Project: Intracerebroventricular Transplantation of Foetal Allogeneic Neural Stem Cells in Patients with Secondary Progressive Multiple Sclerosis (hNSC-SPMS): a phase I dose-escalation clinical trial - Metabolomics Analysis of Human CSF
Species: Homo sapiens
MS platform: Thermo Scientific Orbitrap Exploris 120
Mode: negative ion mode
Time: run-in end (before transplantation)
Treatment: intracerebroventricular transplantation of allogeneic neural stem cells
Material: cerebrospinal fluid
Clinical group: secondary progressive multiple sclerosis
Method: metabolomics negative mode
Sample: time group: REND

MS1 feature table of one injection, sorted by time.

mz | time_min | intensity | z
131.035 | 1.95 | 6.4e4 | -
143.108 | 1.96 | 6.2e5 | -
182.989 | 1.96 | 1.5e5 | -
401.218 | 1.96 | 1.0e5 | -
125.900 | 1.96 | 2.8e5 | -
521.137 | 1.96 | 2.7e5 | -
235.065 | 1.96 | 2.4e5 | -
273.075 | 1.96 | 9.5e4 | -
155.071 | 1.96 | 9.3e4 | -
301.060 | 1.96 | 1.2e6 | -
150.989 | 1.96 | 3.0e5 | -
379.156 | 1.96 | 2.7e5 | -
226.987 | 1.96 | 2.5e5 | -
369.127 | 1.96 | 2.5e5 | -
160.936 | 1.96 | 1.9e5 | -
302.059 | 1.96 | 1.3e5 | -
396.146 | 1.96 | 1.1e5 | -
371.124 | 1.96 | 1.0e5 | -
256.192 | 1.96 | 9.2e4 | -
451.086 | 1.96 | 8.7e4 | -
161.100 | 1.97 | 9.3e5 | 1
279.164 | 1.97 | 8.6e5 | 1
393.172 | 1.97 | 3.2e5 | -
329.233 | 1.97 | 1.4e5 | -
163.840 | 1.97 | 7.2e4 | -
355.011 | 1.97 | 6.8e4 | -
395.151 | 1.97 | 6.7e4 | -
360.065 | 1.97 | 6.6e4 | -
93.001 | 1.97 | 6.1e4 | -
299.026 | 1.97 | 9.6e5 | -
339.181 | 1.97 | 1.1e5 | -
641.091 | 1.97 | 8.3e4 | -
305.216 | 1.98 | 9.4e5 | 1
445.296 | 1.98 | 1.2e5 | -
127.897 | 1.98 | 1.1e5 | -
147.947 | 1.98 | 4.6e5 | -
214.833 | 1.98 | 3.1e5 | -
227.794 | 1.98 | 2.8e5 | -
312.731 | 1.98 | 2.3e5 | -
91.022 | 1.98 | 2.3e5 | -
253.075 | 1.98 | 2.2e5 | -
337.184 | 1.98 | 1.1e5 | -
277.181 | 1.98 | 9.9e4 | -
316.727 | 1.98 | 8.7e4 | -
156.067 | 1.98 | 7.5e4 | -
114.936 | 1.98 | 7.3e4 | -
158.910 | 1.98 | 7.2e4 | -
162.100 | 1.98 | 6.0e4 | -
238.877 | 1.99 | 1.1e5 | -
307.155 | 1.99 | 9.1e4 | -
332.174 | 1.99 | 7.1e4 | -
190.051 | 1.99 | 6.7e4 | -
407.187 | 1.99 | 3.5e5 | -
383.143 | 1.99 | 2.2e5 | -
443.066 | 1.99 | 1.7e5 | -
383.044 | 1.99 | 1.6e5 | -
216.830 | 1.99 | 1.1e5 | -
239.023 | 1.99 | 1.1e5 | -
221.801 | 2.00 | 1.5e6 | -
149.061 | 2.00 | 1.3e6 | 1
397.227 | 2.00 | 1.0e6 | -
150.002 | 2.00 | 3.9e5 | -
212.835 | 2.00 | 3.4e5 | -
149.945 | 2.00 | 2.3e5 | -
103.957 | 2.00 | 1.9e5 | -
310.733 | 2.00 | 1.3e5 | -
269.176 | 2.00 | 8.5e4 | -
497.129 | 2.00 | 6.8e4 | -
225.796 | 2.00 | 9.7e5 | -
199.134 | 2.00 | 6.1e5 | 1
441.253 | 2.00 | 5.8e5 | -
257.176 | 2.00 | 4.1e5 | -
329.288 | 2.00 | 2.9e5 | -
314.729 | 2.00 | 1.8e5 | -
236.879 | 2.00 | 1.3e5 | -
805.381 | 2.00 | 1.2e5 | 3
931.495 | 2.00 | 9.2e4 | -
142.975 | 2.00 | 6.5e4 | -
353.014 | 2.01 | 1.3e6 | -
161.046 | 2.01 | 7.1e5 | -
318.036 | 2.01 | 6.5e5 | -
355.011 | 2.01 | 6.3e5 | -
275.114 | 2.01 | 4.8e5 | 1
319.034 | 2.01 | 4.8e5 | -
261.098 | 2.01 | 4.6e5 | -
321.120 | 2.01 | 2.9e5 | -
380.033 | 2.01 | 2.7e5 | -
365.039 | 2.01 | 2.3e5 | -
415.234 | 2.01 | 1.9e5 | -
226.987 | 2.01 | 1.2e5 | -
522.138 | 2.01 | 1.1e5 | -
269.212 | 2.01 | 1.1e5 | -
211.134 | 2.01 | 1.0e5 | -
301.006 | 2.01 | 1.4e6 | -
302.005 | 2.01 | 2.5e5 | -
313.042 | 2.01 | 1.8e5 | -
722.352 | 2.01 | 1.4e5 | -
219.103 | 2.01 | 9.8e4 | -
389.182 | 2.01 | 9.8e4 | -
367.029 | 2.01 | 9.1e4 | -
523.134 | 2.01 | 7.6e4 | -
191.056 | 2.01 | 6.1e4 | -
708.349 | 2.01 | 6.5e5 | 3
403.197 | 2.01 | 3.5e5 | -
409.236 | 2.01 | 3.4e5 | -
336.982 | 2.01 | 1.7e5 | -
291.160 | 2.01 | 9.5e4 | -
118.016 | 2.01 | 6.7e4 | -
179.986 | 2.02 | 4.4e5 | -
445.296 | 2.02 | 3.7e5 | -
358.993 | 2.02 | 1.2e5 | -
368.069 | 2.02 | 9.5e5 | -
237.044 | 2.02 | 5.3e5 | -
307.195 | 2.02 | 5.1e5 | 1
335.117 | 2.02 | 4.3e5 | -
226.062 | 2.02 | 2.4e5 | -
311.117 | 2.02 | 2.3e5 | -
236.105 | 2.02 | 1.9e5 | -
152.035 | 2.02 | 1.4e5 | -
221.155 | 2.02 | 1.1e5 | -
479.118 | 2.02 | 9.4e4 | -
255.160 | 2.02 | 8.6e4 | -
371.094 | 2.02 | 8.4e4 | -
238.044 | 2.02 | 7.1e4 | -
337.206 | 2.03 | 8.7e5 | -
300.026 | 2.03 | 6.7e5 | -
316.075 | 2.03 | 4.5e5 | -
335.135 | 2.03 | 3.3e5 | -
259.119 | 2.03 | 3.2e5 | -
302.059 | 2.03 | 2.9e5 | -
285.171 | 2.03 | 2.8e5 | -
167.020 | 2.03 | 2.1e5 | -
303.057 | 2.03 | 1.9e5 | -
435.251 | 2.03 | 1.0e5 | -
381.123 | 2.03 | 9.4e4 | -
431.032 | 2.03 | 9.0e4 | -
395.138 | 2.03 | 7.6e4 | -
427.182 | 2.03 | 6.5e4 | -
165.056 | 2.03 | 6.3e4 | -
270.208 | 2.03 | 5.6e5 | -
317.073 | 2.03 | 3.8e5 | -
226.025 | 2.03 | 3.1e5 | -
291.031 | 2.03 | 2.4e5 | -
391.056 | 2.03 | 1.5e5 | -
931.996 | 2.03 | 9.3e4 | -
372.139 | 2.03 | 6.9e4 | -
444.198 | 2.03 | 6.3e4 | -
277.145 | 2.04 | 5.3e5 | 1
427.032 | 2.04 | 4.9e5 | 1
357.123 | 2.04 | 2.8e5 | -
390.295 | 2.04 | 1.6e5 | -
454.051 | 2.04 | 1.1e5 | -
314.083 | 2.04 | 7.5e4 | -
417.211 | 2.04 | 6.7e5 | -
381.232 | 2.04 | 6.1e5 | -
167.837 | 2.04 | 3.6e5 | -
158.061 | 2.04 | 2.5e5 | -
175.076 | 2.04 | 1.7e5 | -
171.832 | 2.04 | 1.6e5 | -
158.910 | 2.04 | 1.0e5 | -
412.171 | 2.04 | 6.8e4 | -
163.076 | 2.05 | 1.1e6 | -
180.957 | 2.05 | 5.0e5 | -
270.079 | 2.05 | 4.6e5 | -
429.180 | 2.05 | 3.5e5 | -
433.012 | 2.05 | 1.5e5 | -
191.071 | 2.05 | 1.2e5 | -
471.263 | 2.05 | 1.2e5 | -
275.114 | 2.05 | 1.3e6 | -
215.165 | 2.05 | 7.9e5 | -
136.863 | 2.05 | 5.7e5 | -
321.211 | 2.05 | 4.5e5 | -
227.165 | 2.05 | 3.4e5 | -
443.196 | 2.05 | 3.4e5 | -
283.050 | 2.05 | 2.6e5 | -
366.164 | 2.05 | 2.4e5 | -
269.889 | 2.05 | 1.7e5 | -
243.160 | 2.05 | 1.3e5 | -
418.326 | 2.05 | 1.2e5 | -
345.228 | 2.05 | 6.2e4 | -
535.274 | 2.05 | 6.0e4 | -
251.114 | 2.05 | 6.0e4 | -
117.929 | 2.05 | 6.8e5 | -
112.986 | 2.05 | 6.5e5 | -
357.014 | 2.05 | 5.8e5 | 1
469.283 | 2.05 | 2.8e5 | -
136.967 | 2.05 | 1.5e5 | -
744.140 | 2.05 | 1.3e5 | -
347.094 | 2.05 | 1.2e5 | -
227.022 | 2.05 | 1.1e5 | -
342.178 | 2.05 | 1.1e5 | -
276.113 | 2.05 | 1.1e5 | -
669.175 | 2.05 | 1.1e5 | -
831.595 | 2.05 | 1.0e5 | -
446.242 | 2.05 | 9.4e4 | -
857.674 | 2.05 | 9.0e4 | -
173.829 | 2.05 | 8.0e4 | -
330.292 | 2.05 | 7.0e4 | -
177.056 | 2.06 | 2.9e5 | -
284.268 | 2.06 | 1.8e5 | -
